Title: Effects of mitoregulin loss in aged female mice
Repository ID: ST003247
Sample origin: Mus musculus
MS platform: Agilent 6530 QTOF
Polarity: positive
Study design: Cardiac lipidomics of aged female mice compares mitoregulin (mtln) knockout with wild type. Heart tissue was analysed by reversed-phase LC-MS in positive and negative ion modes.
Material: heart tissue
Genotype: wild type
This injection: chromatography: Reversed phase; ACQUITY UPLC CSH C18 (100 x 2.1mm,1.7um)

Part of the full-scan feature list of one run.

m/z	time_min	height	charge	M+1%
308.279	1.86	4.3e3	-	-
466.778	1.86	3.8e3	-	-
291.193	1.86	3.2e3	-	-
296.258	1.86	3.0e3	-	-
469.794	1.86	2.6e3	-	-
313.143	1.86	2.4e3	-	-
405.275	1.88	7.6e3	-	-
465.777	1.88	7.3e3	-	-
810.043	1.88	7.0e3	2	58
517.859	1.88	6.6e3	-	-
466.284	1.88	4.3e3	1	46
345.575	1.88	3.8e3	3	42
518.352	1.88	3.5e3	-	-
384.347	1.88	3.5e3	-	-
168.121	1.88	2.2e3	-	-
310.183	1.89	6.6e3	2	39
527.360	1.89	2.8e3	-	-
470.043	1.89	2.8e3	-	-
683.439	1.89	2.0e3	-	-
522.338	1.89	1.8e3	-	-
357.234	1.90	1.7e4	3	62
309.183	1.90	1.6e4	2	35
1069.680	1.90	1.5e4	1	64
938.580	1.90	2.4e3	2	102
809.541	1.91	6.7e3	1	60
626.055	1.91	6.6e3	-	-
345.240	1.91	5.9e3	-	-
513.829	1.91	4.9e3	1	46
342.558	1.91	2.4e3	3	61
513.337	1.92	9.2e3	-	-
548.307	1.93	9.4e3	2	59
682.952	1.93	2.7e3	-	-
419.184	1.93	1.9e3	-	-
537.846	1.93	1.8e3	-	-
540.030	1.95	1.9e4	-	-
544.340	1.95	1.1e4	1	42
540.699	1.95	1.0e4	-	-
405.778	1.95	4.2e3	-	-
516.648	1.95	3.7e3	3	109
495.342	1.95	3.1e3	2	48
